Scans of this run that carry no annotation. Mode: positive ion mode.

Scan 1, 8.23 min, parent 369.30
moz = { 369.43, 369.30, 369.17, 356.19, 351.16, 333.36, 325.08, 324.32, 282.22, 185.89, 184.89, 183.10, 148.78 };
rel_int = { 29, 100, 11, 13, 41, 4, 21, 15, 24, 20, 26, 31, 38 };

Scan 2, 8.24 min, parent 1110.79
moz = { 760.78, 690.93, 624.78, 593.50, 566.89, 566.86, 537.34, 498.89, 430.91, 428.39, 394.98, 383.45, 361.86, 268.26, 226.95, 193.08, 187.14, 46.50 };
rel_int = { 32, 38, 32, 38, 45, 31, 31, 32, 90, 38, 38, 32, 32, 42, 100, 34, 33, 35 };

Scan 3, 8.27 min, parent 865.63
moz = { 865.72, 865.62, 837.54, 625.26, 559.34, 535.36, 457.82, 406.91, 398.87, 388.84, 322.98, 320.87, 294.95, 277.20, 252.88, 226.95, 158.97, 129.99 };
rel_int = { 29, 100, 24, 25, 27, 24, 24, 31, 24, 24, 30, 30, 33, 25, 39, 46, 46, 23 };

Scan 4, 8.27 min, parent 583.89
moz = { 584.22, 583.90, 582.38, 581.89, 576.04, 559.88, 554.37, 520.91, 410.21, 371.88, 345.17, 329.28, 301.16, 287.17, 226.95, 199.00, 140.02, 107.97 };
rel_int = { 54, 68, 82, 63, 58, 53, 60, 59, 53, 51, 54, 54, 59, 55, 100, 72, 62, 54 };

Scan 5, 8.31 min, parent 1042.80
moz = { 1007.57, 873.54, 685.44, 641.80, 594.47, 585.52, 568.93, 499.16, 498.90, 496.77, 435.26, 430.92, 379.09, 362.93, 235.11, 227.96, 226.95, 176.99 };
rel_int = { 18, 23, 22, 16, 17, 16, 19, 15, 31, 18, 15, 31, 16, 42, 22, 16, 100, 17 };

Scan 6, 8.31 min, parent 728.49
moz = { 728.50, 725.51, 720.46, 695.41, 692.44, 686.44, 685.43, 677.09, 667.46, 485.45, 430.84, 397.22, 329.24, 294.95, 256.93, 226.95, 217.08, 158.96 };
rel_int = { 100, 55, 34, 33, 36, 77, 74, 31, 30, 31, 31, 33, 40, 31, 35, 60, 39, 31 };

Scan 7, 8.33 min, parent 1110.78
moz = { 884.45, 801.82, 702.86, 681.57, 634.89, 617.50, 566.88, 561.37, 477.79, 449.37, 430.91, 362.93, 226.95, 174.93, 158.97, 120.28, 110.63, 56.40 };
rel_int = { 19, 23, 40, 18, 18, 18, 41, 23, 19, 27, 18, 28, 100, 18, 36, 22, 20, 22 };

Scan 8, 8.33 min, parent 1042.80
moz = { 981.13, 772.23, 726.61, 571.81, 567.89, 497.39, 432.91, 430.91, 393.25, 362.93, 298.98, 274.00, 263.08, 226.95, 191.14, 176.70, 135.00, 49.75 };
rel_int = { 21, 23, 20, 21, 20, 22, 20, 62, 21, 69, 19, 22, 19, 100, 21, 20, 22, 26 };

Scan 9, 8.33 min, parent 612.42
moz = { 612.41, 609.73, 609.42, 609.36, 581.37, 557.50, 547.36, 503.39, 373.30, 334.87, 329.21, 284.27, 251.17, 226.95, 205.05, 174.94, 145.05, 53.95 };
rel_int = { 100, 41, 32, 39, 30, 36, 32, 30, 30, 32, 32, 31, 44, 28, 36, 31, 38, 28 };

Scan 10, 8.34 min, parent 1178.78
moz = { 909.34, 814.89, 746.67, 719.72, 667.27, 524.90, 485.97, 430.91, 407.17, 369.25, 362.92, 359.91, 315.07, 294.94, 262.07, 226.95, 202.99, 158.96 };
rel_int = { 35, 29, 36, 35, 31, 34, 33, 35, 33, 35, 40, 33, 35, 33, 29, 100, 31, 61 };

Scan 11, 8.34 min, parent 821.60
moz = { 821.61, 821.57, 786.54, 725.39, 685.45, 628.42, 623.82, 509.21, 437.24, 370.88, 347.17, 301.21, 264.98, 249.08, 245.08, 234.19, 125.84, 109.99 };
rel_int = { 100, 94, 35, 36, 40, 41, 40, 41, 37, 34, 33, 33, 33, 32, 35, 36, 42, 37 };

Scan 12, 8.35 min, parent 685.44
moz = { 685.43, 682.55, 670.46, 600.40, 599.53, 587.49, 435.22, 416.18, 369.19, 359.24, 341.05, 301.21, 296.19, 278.15, 194.98, 135.00, 125.07, 118.42 };
rel_int = { 100, 6, 7, 6, 7, 6, 6, 6, 6, 6, 7, 6, 7, 6, 7, 6, 6, 7 };

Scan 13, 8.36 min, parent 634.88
moz = { 631.54, 631.46, 616.40, 531.48, 503.38, 405.26, 321.19, 307.14, 259.19, 226.95, 222.07, 187.10, 173.75, 158.96, 158.66, 137.10, 104.55, 81.82 };
rel_int = { 67, 49, 32, 31, 31, 33, 32, 31, 33, 75, 29, 35, 29, 100, 35, 33, 36, 40 };

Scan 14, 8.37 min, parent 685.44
moz = { 685.54, 685.43, 682.45, 681.44, 612.74, 473.44, 445.33, 427.69, 377.23, 319.23, 299.11, 275.17, 273.18, 175.04, 156.08, 125.90, 122.87, 120.99 };
rel_int = { 8, 100, 7, 7, 6, 6, 6, 6, 6, 7, 6, 6, 6, 7, 6, 6, 7, 7 };

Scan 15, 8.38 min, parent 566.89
moz = { 564.02, 563.39, 545.34, 535.82, 532.84, 513.47, 511.37, 481.81, 339.30, 227.95, 226.95, 219.85, 158.96, 151.08, 137.10, 128.96, 113.38, 59.63 };
rel_int = { 27, 23, 24, 21, 22, 26, 21, 21, 21, 39, 100, 20, 54, 24, 23, 24, 23, 26 };

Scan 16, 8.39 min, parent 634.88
moz = { 634.91, 633.36, 633.06, 631.50, 586.74, 495.05, 489.82, 475.21, 342.89, 301.23, 269.14, 226.95, 184.89, 159.96, 158.96, 100.66, 90.98, 57.82 };
rel_int = { 42, 26, 23, 26, 21, 29, 19, 19, 20, 24, 21, 100, 20, 22, 35, 20, 27, 21 };

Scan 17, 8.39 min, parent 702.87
moz = { 702.81, 702.50, 700.02, 489.42, 473.44, 375.96, 362.92, 265.18, 261.15, 230.94, 226.95, 162.79, 158.96, 155.39, 149.06, 139.14, 125.39, 67.65 };
rel_int = { 15, 14, 18, 17, 14, 17, 20, 17, 13, 13, 100, 12, 55, 15, 14, 15, 13, 14 };

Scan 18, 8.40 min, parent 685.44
moz = { 685.65, 685.57, 685.52, 685.43, 683.91, 683.67, 683.62, 683.58, 683.38, 682.81, 667.80, 461.25, 329.24, 296.15, 213.13, 163.15, 158.96, 149.05 };
rel_int = { 15, 24, 18, 100, 17, 15, 14, 20, 16, 17, 19, 17, 14, 14, 14, 15, 51, 14 };

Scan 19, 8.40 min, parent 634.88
moz = { 610.39, 599.40, 591.35, 571.52, 561.41, 561.37, 531.36, 463.31, 429.32, 402.68, 366.92, 307.18, 279.12, 227.96, 226.95, 218.09, 180.58, 158.96 };
rel_int = { 15, 12, 12, 11, 15, 11, 13, 11, 12, 11, 12, 11, 13, 20, 100, 12, 12, 60 };

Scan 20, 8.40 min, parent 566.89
moz = { 565.38, 564.40, 563.49, 546.38, 533.34, 499.28, 472.37, 323.10, 233.12, 226.95, 226.38, 223.61, 187.11, 164.17, 158.96, 117.09, 104.75, 90.97 };
rel_int = { 33, 38, 20, 23, 21, 20, 20, 24, 25, 100, 21, 21, 20, 19, 74, 23, 25, 24 };

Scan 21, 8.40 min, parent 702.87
moz = { 700.78, 699.62, 662.12, 641.39, 635.42, 603.40, 451.22, 364.25, 362.93, 332.47, 293.14, 228.95, 226.95, 183.42, 169.38, 163.07, 158.96, 157.54 };
rel_int = { 14, 14, 13, 13, 14, 16, 13, 16, 16, 12, 12, 13, 100, 15, 17, 13, 84, 15 };

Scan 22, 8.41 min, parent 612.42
moz = { 612.41, 612.34, 610.43, 610.34, 609.86, 609.56, 582.75, 576.92, 551.42, 530.80, 502.33, 500.96, 486.25, 399.18, 386.97, 217.17, 148.08, 54.82 };
rel_int = { 100, 15, 16, 25, 18, 15, 14, 15, 15, 18, 15, 19, 15, 17, 15, 15, 14, 15 };

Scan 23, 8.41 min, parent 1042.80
moz = { 898.62, 890.62, 737.38, 706.76, 503.27, 498.90, 443.30, 430.92, 362.92, 341.10, 301.20, 296.46, 269.95, 230.93, 226.95, 184.90, 159.29, 158.96 };
rel_int = { 28, 25, 31, 27, 29, 24, 27, 44, 41, 24, 23, 23, 23, 28, 100, 27, 25, 23 };

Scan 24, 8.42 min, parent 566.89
moz = { 566.82, 545.36, 517.59, 391.18, 370.20, 338.92, 312.86, 244.89, 228.95, 226.95, 226.19, 158.96, 95.27, 90.98, 88.19, 71.87, 71.20, 56.05 };
rel_int = { 17, 18, 17, 23, 20, 16, 17, 19, 16, 90, 19, 100, 19, 41, 27, 17, 18, 19 };

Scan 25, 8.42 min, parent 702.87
moz = { 701.07, 700.46, 699.73, 699.60, 633.93, 617.45, 466.51, 461.08, 430.92, 363.16, 362.93, 301.22, 293.21, 257.07, 227.96, 226.95, 158.96, 60.71 };
rel_int = { 13, 18, 13, 14, 12, 11, 13, 11, 13, 11, 21, 11, 13, 12, 16, 95, 100, 12 };

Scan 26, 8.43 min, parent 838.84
moz = { 836.54, 817.54, 800.60, 530.76, 437.23, 430.91, 362.93, 361.20, 334.97, 294.94, 278.92, 227.95, 226.95, 158.96, 140.95, 135.53, 75.33, 57.78 };
rel_int = { 10, 10, 9, 14, 9, 30, 40, 10, 11, 12, 9, 17, 100, 45, 10, 10, 11, 10 };

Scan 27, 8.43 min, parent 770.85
moz = { 738.94, 731.33, 721.82, 635.44, 590.34, 572.27, 374.23, 362.93, 263.12, 236.16, 226.99, 226.95, 226.73, 158.96, 126.76, 123.08, 104.01, 72.48 };
rel_int = { 12, 11, 11, 11, 10, 12, 11, 14, 11, 10, 20, 100, 11, 47, 11, 11, 11, 12 };

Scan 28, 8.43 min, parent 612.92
moz = { 612.91, 611.39, 610.09, 591.36, 586.71, 559.42, 487.40, 456.88, 432.84, 409.20, 301.21, 261.10, 255.24, 230.92, 227.02, 226.95, 135.00, 59.39 };
rel_int = { 100, 30, 19, 16, 16, 16, 18, 16, 18, 16, 15, 17, 17, 15, 16, 18, 19, 16 };

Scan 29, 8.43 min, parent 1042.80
moz = { 1017.70, 641.47, 566.89, 498.92, 430.92, 427.31, 363.92, 362.92, 294.94, 234.47, 226.95, 198.52, 174.19, 158.96, 148.94, 135.00, 128.25, 91.06 };
rel_int = { 16, 16, 14, 23, 32, 19, 14, 35, 17, 14, 100, 17, 16, 26, 14, 14, 14, 15 };

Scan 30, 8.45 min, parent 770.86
moz = { 644.77, 593.47, 519.87, 404.78, 382.25, 362.93, 361.17, 305.14, 294.93, 281.04, 235.15, 228.95, 226.95, 190.09, 176.99, 158.96, 158.02, 76.37 };
rel_int = { 12, 12, 14, 14, 13, 29, 12, 13, 15, 12, 15, 14, 100, 15, 13, 58, 14, 12 };

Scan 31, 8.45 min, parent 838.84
moz = { 814.71, 529.92, 467.23, 465.01, 446.17, 430.91, 363.92, 362.93, 294.93, 293.19, 240.22, 226.95, 223.09, 216.93, 204.90, 158.97, 121.43, 114.29 };
rel_int = { 9, 11, 9, 8, 8, 14, 8, 36, 12, 8, 9, 100, 8, 8, 9, 23, 10, 8 };

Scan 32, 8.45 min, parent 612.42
moz = { 612.60, 612.50, 612.41, 610.35, 603.01, 577.16, 549.33, 459.99, 408.19, 366.92, 281.05, 253.02, 249.19, 204.94, 186.04, 149.05, 135.00, 55.36 };
rel_int = { 24, 25, 100, 36, 24, 24, 37, 25, 24, 31, 28, 28, 30, 28, 30, 28, 31, 32 };

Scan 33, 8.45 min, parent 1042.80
moz = { 787.90, 772.80, 680.45, 610.92, 566.89, 498.90, 430.91, 423.91, 397.23, 362.96, 362.93, 294.94, 277.94, 228.96, 226.95, 159.97, 158.97, 106.95 };
rel_int = { 18, 19, 23, 18, 41, 26, 41, 19, 20, 35, 55, 29, 19, 21, 100, 23, 18, 17 };

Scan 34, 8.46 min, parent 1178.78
moz = { 905.91, 866.71, 864.65, 824.66, 790.73, 604.32, 566.90, 517.35, 498.90, 430.91, 430.15, 392.76, 362.92, 294.94, 286.44, 279.98, 226.95, 102.85 };
rel_int = { 24, 26, 24, 26, 25, 28, 30, 24, 45, 60, 25, 29, 42, 24, 34, 25, 100, 25 };

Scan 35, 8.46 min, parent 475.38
moz = { 475.41, 475.34, 475.28, 473.43, 473.34, 419.28, 415.23, 405.27, 347.19, 269.97, 252.20, 200.95, 189.03, 142.94, 136.11, 135.01, 121.10, 116.95 };
rel_int = { 34, 100, 28, 38, 51, 28, 40, 38, 31, 36, 32, 34, 29, 38, 47, 39, 40, 30 };

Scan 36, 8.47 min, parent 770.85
moz = { 770.58, 767.66, 696.76, 685.95, 627.83, 451.56, 430.91, 362.93, 294.95, 226.95, 185.07, 178.47, 158.96, 155.07, 123.08, 115.56, 60.49, 58.52 };
rel_int = { 11, 11, 12, 11, 10, 11, 15, 24, 14, 100, 12, 10, 27, 11, 10, 11, 12, 12 };

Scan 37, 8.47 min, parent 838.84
moz = { 835.51, 498.91, 430.92, 417.23, 362.92, 296.89, 294.94, 288.93, 284.33, 259.20, 240.92, 233.04, 227.95, 226.95, 211.10, 158.96, 127.72, 115.05 };
rel_int = { 9, 14, 18, 9, 30, 10, 15, 9, 14, 9, 9, 10, 18, 100, 9, 28, 11, 11 };

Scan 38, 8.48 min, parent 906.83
moz = { 840.69, 837.64, 581.29, 559.87, 430.92, 403.45, 363.93, 362.93, 301.22, 294.94, 281.12, 226.95, 214.01, 158.97, 124.71, 89.13, 84.73, 61.22 };
rel_int = { 14, 13, 13, 14, 48, 13, 14, 43, 13, 12, 12, 100, 14, 74, 14, 14, 14, 13 };

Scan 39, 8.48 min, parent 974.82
moz = { 746.91, 596.81, 571.88, 498.90, 439.24, 430.92, 362.92, 351.15, 320.88, 285.12, 263.16, 240.54, 226.95, 226.91, 158.96, 141.17, 115.29, 52.75 };
rel_int = { 18, 18, 24, 26, 20, 40, 65, 20, 18, 18, 21, 26, 100, 18, 42, 18, 21, 20 };

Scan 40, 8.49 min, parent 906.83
moz = { 881.27, 811.81, 474.88, 432.88, 431.92, 430.90, 362.94, 362.92, 301.22, 234.23, 227.95, 226.95, 212.45, 183.90, 160.98, 158.96, 135.66, 70.71 };
rel_int = { 9, 9, 9, 9, 10, 14, 19, 15, 15, 9, 13, 100, 11, 10, 10, 15, 9, 9 };

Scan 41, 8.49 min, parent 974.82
moz = { 798.38, 751.80, 635.86, 632.71, 498.90, 430.91, 380.17, 370.20, 369.19, 359.10, 313.17, 289.75, 226.95, 178.11, 159.96, 158.96, 143.09, 112.56 };
rel_int = { 14, 14, 15, 17, 22, 39, 15, 18, 15, 17, 14, 14, 100, 21, 15, 21, 16, 18 };

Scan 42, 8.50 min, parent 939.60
moz = { 939.75, 939.60, 762.71, 760.58, 662.40, 661.40, 639.41, 636.25, 617.80, 615.69, 612.48, 437.46, 324.86, 301.21, 256.95, 230.96, 226.95, 200.86 };
rel_int = { 13, 100, 13, 13, 13, 17, 13, 14, 14, 13, 12, 14, 13, 13, 12, 13, 21, 12 };

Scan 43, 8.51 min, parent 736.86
moz = { 737.15, 736.46, 734.57, 734.53, 733.54, 723.42, 712.82, 668.83, 510.79, 329.24, 307.17, 253.11, 226.95, 202.81, 158.96, 108.94, 90.99, 57.03 };
rel_int = { 43, 32, 42, 32, 84, 31, 34, 35, 31, 41, 34, 31, 44, 32, 100, 31, 31, 33 };

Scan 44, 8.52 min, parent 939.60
moz = { 939.78, 939.60, 937.81, 759.07, 661.41, 371.16, 365.18, 347.80, 309.58, 305.11, 301.24, 294.95, 226.95, 220.18, 219.10, 158.96, 99.07, 60.33 };
rel_int = { 6, 100, 6, 6, 13, 6, 6, 6, 6, 6, 6, 9, 13, 6, 6, 12, 5, 6 };

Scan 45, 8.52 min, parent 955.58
moz = { 955.78, 955.56, 953.14, 952.61, 905.76, 852.05, 830.74, 711.76, 449.32, 430.91, 298.92, 294.18, 251.13, 226.95, 159.97, 149.06, 123.94, 90.98 };
rel_int = { 13, 100, 11, 8, 9, 9, 10, 10, 9, 14, 9, 8, 10, 9, 9, 10, 8, 11 };

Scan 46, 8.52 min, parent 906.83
moz = { 875.56, 873.59, 707.55, 587.11, 519.86, 443.75, 434.88, 430.91, 362.93, 338.09, 294.98, 242.30, 228.96, 226.95, 209.07, 193.73, 159.97, 158.96 };
rel_int = { 18, 22, 20, 18, 18, 18, 24, 69, 37, 18, 20, 19, 21, 100, 18, 21, 22, 69 };

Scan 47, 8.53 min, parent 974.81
moz = { 904.13, 658.78, 633.67, 566.88, 537.92, 496.90, 430.91, 389.50, 362.93, 356.88, 227.97, 227.00, 226.95, 213.02, 193.41, 158.96, 100.49, 96.59 };
rel_int = { 14, 13, 15, 15, 18, 15, 93, 14, 39, 18, 13, 15, 100, 13, 15, 38, 15, 14 };

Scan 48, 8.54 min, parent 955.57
moz = { 955.69, 955.57, 925.64, 887.59, 846.89, 804.67, 733.75, 672.93, 604.92, 485.18, 362.93, 343.24, 259.02, 205.08, 162.94, 140.04, 139.78, 139.07 };
rel_int = { 16, 100, 8, 8, 11, 8, 8, 8, 8, 9, 9, 8, 8, 8, 9, 9, 8, 9 };

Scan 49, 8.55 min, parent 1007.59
moz = { 941.60, 940.80, 940.60, 939.60, 938.92, 725.55, 667.24, 666.45, 581.40, 523.33, 405.24, 362.93, 333.26, 329.10, 243.94, 227.97, 226.95, 158.97 };
rel_int = { 22, 13, 40, 100, 9, 8, 8, 11, 11, 8, 8, 8, 8, 8, 8, 9, 12, 8 };

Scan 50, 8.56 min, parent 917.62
moz = { 675.35, 563.22, 551.32, 528.36, 528.31, 527.31, 488.84, 471.24, 415.18, 387.18, 371.16, 369.14, 243.94, 226.95, 203.16, 175.03, 78.12, 49.76 };
rel_int = { 46, 50, 42, 48, 67, 85, 48, 79, 100, 43, 61, 43, 47, 61, 44, 56, 43, 42 };

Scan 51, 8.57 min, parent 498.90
moz = { 467.80, 432.80, 415.24, 396.58, 386.19, 371.16, 335.23, 294.13, 253.87, 251.13, 235.09, 230.94, 226.95, 221.13, 184.89, 158.96, 113.05, 75.50 };
rel_int = { 19, 16, 13, 16, 15, 12, 14, 16, 18, 12, 13, 14, 53, 14, 15, 100, 13, 17 };

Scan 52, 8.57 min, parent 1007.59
moz = { 944.64, 941.61, 940.60, 940.13, 939.59, 924.64, 903.04, 754.80, 482.98, 371.17, 355.04, 309.06, 263.12, 242.93, 226.95, 201.12, 158.96, 123.94 };
rel_int = { 11, 16, 43, 12, 100, 12, 15, 14, 12, 13, 11, 11, 13, 12, 14, 11, 28, 11 };

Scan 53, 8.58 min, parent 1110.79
moz = { 745.90, 706.53, 498.90, 444.33, 432.90, 430.91, 364.06, 324.36, 311.03, 307.21, 306.14, 301.06, 278.19, 259.51, 226.95, 216.95, 158.97, 56.83 };
rel_int = { 18, 19, 50, 21, 18, 32, 19, 21, 19, 20, 23, 18, 21, 20, 100, 19, 35, 22 };

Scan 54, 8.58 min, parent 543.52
moz = { 543.51, 543.43, 540.83, 540.46, 510.31, 387.27, 347.26, 329.25, 286.86, 283.15, 280.34, 252.89, 188.99, 167.01, 135.00, 111.05, 97.42, 60.38 };
rel_int = { 56, 37, 100, 34, 37, 45, 34, 34, 38, 37, 40, 41, 36, 39, 35, 39, 35, 39 };

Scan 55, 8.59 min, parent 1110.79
moz = { 925.91, 796.72, 498.95, 439.16, 430.92, 425.87, 377.23, 373.74, 362.92, 352.97, 294.94, 258.11, 227.59, 226.95, 174.80, 158.96, 87.05, 80.93 };
rel_int = { 15, 15, 15, 15, 44, 19, 17, 15, 35, 19, 17, 14, 15, 100, 17, 27, 15, 19 };

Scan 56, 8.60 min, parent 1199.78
moz = { 1199.77, 972.56, 791.62, 743.53, 710.26, 680.73, 618.21, 533.08, 478.80, 430.91, 430.84, 362.92, 252.87, 243.95, 226.95, 164.75, 162.64, 158.96 };
rel_int = { 100, 19, 19, 19, 22, 23, 23, 19, 25, 18, 18, 20, 18, 18, 60, 29, 22, 22 };

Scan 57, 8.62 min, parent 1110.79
moz = { 935.73, 817.77, 773.54, 713.61, 634.92, 566.87, 521.34, 498.92, 475.97, 447.26, 444.29, 430.92, 362.93, 343.22, 331.15, 267.12, 226.95, 158.96 };
rel_int = { 26, 38, 29, 24, 24, 23, 23, 31, 21, 25, 21, 65, 41, 21, 23, 22, 100, 23 };

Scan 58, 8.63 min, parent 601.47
moz = { 601.47, 601.08, 599.54, 599.50, 599.46, 599.40, 598.41, 589.84, 582.04, 476.30, 452.33, 364.85, 294.94, 226.95, 158.96, 140.96, 128.95, 45.89 };
rel_int = { 100, 43, 59, 50, 58, 43, 61, 44, 43, 43, 41, 42, 61, 39, 44, 42, 46, 39 };

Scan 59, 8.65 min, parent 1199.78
moz = { 1199.76, 843.91, 836.63, 821.85, 627.43, 503.40, 407.30, 389.14, 385.28, 371.23, 362.92, 347.23, 315.62, 231.07, 226.95, 219.18, 158.96, 67.19 };
rel_int = { 100, 22, 19, 23, 19, 19, 22, 22, 25, 22, 19, 21, 19, 22, 32, 19, 21, 30 };

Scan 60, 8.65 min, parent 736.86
moz = { 737.01, 736.48, 733.50, 716.69, 704.44, 599.32, 515.36, 463.20, 395.16, 363.17, 362.91, 352.83, 305.18, 283.14, 239.13, 233.03, 226.95, 150.07 };
rel_int = { 17, 22, 17, 20, 20, 17, 19, 17, 18, 17, 17, 20, 19, 19, 17, 17, 100, 20 };

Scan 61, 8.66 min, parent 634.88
moz = { 635.03, 610.37, 599.38, 547.37, 479.31, 430.92, 303.12, 283.28, 277.06, 230.93, 226.95, 192.39, 181.09, 159.96, 158.96, 125.68, 90.97, 47.92 };
rel_int = { 18, 14, 14, 15, 17, 28, 18, 14, 14, 16, 100, 14, 14, 15, 55, 15, 15, 14 };

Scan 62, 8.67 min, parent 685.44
moz = { 685.63, 685.44, 683.86, 683.54, 683.26, 682.79, 681.41, 670.70, 634.81, 627.93, 578.21, 546.96, 500.46, 479.29, 338.86, 262.16, 226.95, 190.06 };
rel_int = { 46, 100, 32, 46, 32, 28, 32, 33, 28, 29, 37, 35, 28, 28, 28, 30, 43, 30 };

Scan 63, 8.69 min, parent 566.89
moz = { 563.87, 551.38, 536.30, 505.41, 462.85, 425.12, 393.26, 364.87, 298.91, 227.96, 226.95, 184.88, 164.94, 158.96, 122.03, 90.98, 53.88, 53.69 };
rel_int = { 14, 15, 15, 15, 12, 12, 13, 16, 13, 14, 84, 13, 12, 100, 14, 15, 12, 15 };

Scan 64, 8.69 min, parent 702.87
moz = { 702.78, 700.98, 699.60, 679.12, 676.07, 638.52, 499.06, 298.90, 294.94, 267.13, 235.10, 227.95, 226.95, 165.08, 163.23, 158.96, 102.04, 65.02 };
rel_int = { 19, 18, 19, 18, 16, 16, 14, 16, 27, 15, 14, 14, 100, 14, 17, 46, 16, 15 };

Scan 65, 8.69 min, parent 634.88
moz = { 635.07, 633.36, 615.41, 565.46, 449.31, 381.21, 362.91, 320.20, 310.33, 298.93, 275.12, 226.95, 158.99, 158.96, 123.04, 90.98, 79.40, 54.17 };
rel_int = { 13, 12, 15, 12, 11, 13, 20, 11, 16, 13, 12, 100, 12, 62, 14, 11, 15, 11 };

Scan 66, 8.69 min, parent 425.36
moz = { 425.35, 425.27, 423.27, 406.93, 390.27, 383.25, 380.39, 361.25, 289.17, 255.12, 213.04, 207.10, 177.16, 107.97, 48.27 };
rel_int = { 100, 46, 38, 23, 23, 26, 26, 24, 36, 27, 26, 10, 20, 33, 7 };

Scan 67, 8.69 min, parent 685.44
moz = { 685.44, 683.64, 683.12, 682.81, 667.44, 664.77, 648.46, 621.51, 456.84, 431.35, 359.25, 333.21, 293.17, 235.14, 200.96, 197.12, 193.08, 131.14 };
rel_int = { 100, 22, 21, 25, 23, 25, 20, 20, 30, 19, 21, 35, 27, 20, 26, 23, 22, 20 };

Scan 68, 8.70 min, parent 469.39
moz = { 469.49, 469.38, 467.83, 467.22, 419.70, 346.33, 320.39, 287.03, 221.19, 195.98, 189.16, 172.12, 118.05, 116.05, 100.02, 99.28, 89.38, 84.17 };
rel_int = { 19, 100, 17, 18, 16, 14, 19, 15, 21, 15, 16, 37, 14, 31, 15, 16, 21, 15 };

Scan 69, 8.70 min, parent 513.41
moz = { 513.41, 511.41, 511.33, 478.74, 474.11, 453.28, 446.41, 443.19, 437.51, 381.29, 358.81, 295.15, 262.90, 226.96, 175.95, 163.95, 158.96, 116.05 };
rel_int = { 100, 22, 23, 27, 27, 23, 23, 26, 32, 54, 27, 23, 27, 23, 30, 29, 24, 25 };

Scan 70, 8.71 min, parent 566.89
moz = { 566.84, 566.69, 564.38, 553.88, 501.41, 497.40, 430.37, 294.93, 237.10, 230.92, 226.95, 203.12, 193.58, 158.96, 96.49, 77.47, 69.98, 48.62 };
rel_int = { 19, 17, 26, 16, 16, 18, 16, 19, 16, 18, 100, 18, 16, 94, 16, 18, 15, 15 };

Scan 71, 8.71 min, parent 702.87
moz = { 702.99, 700.11, 699.94, 672.43, 671.46, 645.52, 563.16, 560.98, 433.20, 362.93, 280.90, 230.93, 227.95, 226.95, 189.06, 166.06, 158.97, 61.42 };
rel_int = { 15, 13, 12, 16, 13, 15, 14, 15, 14, 21, 13, 15, 25, 100, 14, 12, 64, 13 };

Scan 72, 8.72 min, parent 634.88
moz = { 634.74, 632.75, 581.61, 407.90, 407.24, 379.90, 335.07, 278.12, 253.87, 251.08, 230.93, 228.96, 226.95, 175.25, 159.97, 158.96, 90.98, 69.92 };
rel_int = { 23, 25, 18, 19, 16, 18, 16, 24, 16, 18, 15, 26, 100, 19, 16, 55, 21, 19 };

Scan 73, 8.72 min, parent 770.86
moz = { 771.00, 770.56, 608.51, 595.37, 589.43, 430.93, 391.85, 388.23, 383.91, 363.91, 362.94, 303.15, 294.93, 289.14, 226.95, 179.06, 158.96, 72.03 };
rel_int = { 12, 15, 11, 13, 12, 21, 12, 11, 12, 13, 25, 11, 25, 11, 100, 13, 31, 12 };

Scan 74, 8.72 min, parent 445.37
moz = { 445.37, 445.27, 443.33, 443.13, 400.28, 399.24, 385.31, 384.61, 381.30, 365.25, 339.25, 333.20, 276.12, 233.16, 227.26, 178.98, 158.96, 107.96 };
rel_int = { 100, 25, 27, 25, 23, 28, 28, 29, 23, 27, 25, 27, 23, 30, 22, 23, 30, 29 };

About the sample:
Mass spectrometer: maXis
Study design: Fractions of extracts from 39 marine-derived actinomycete bacterial strains were analysed by LC-MS for natural product discovery. Solvent blanks are interspersed between samples. No experimental comparison is designed.
This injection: run type: blank
Study: ICBG Stuffs Upload
Tags: proteomics
MassIVE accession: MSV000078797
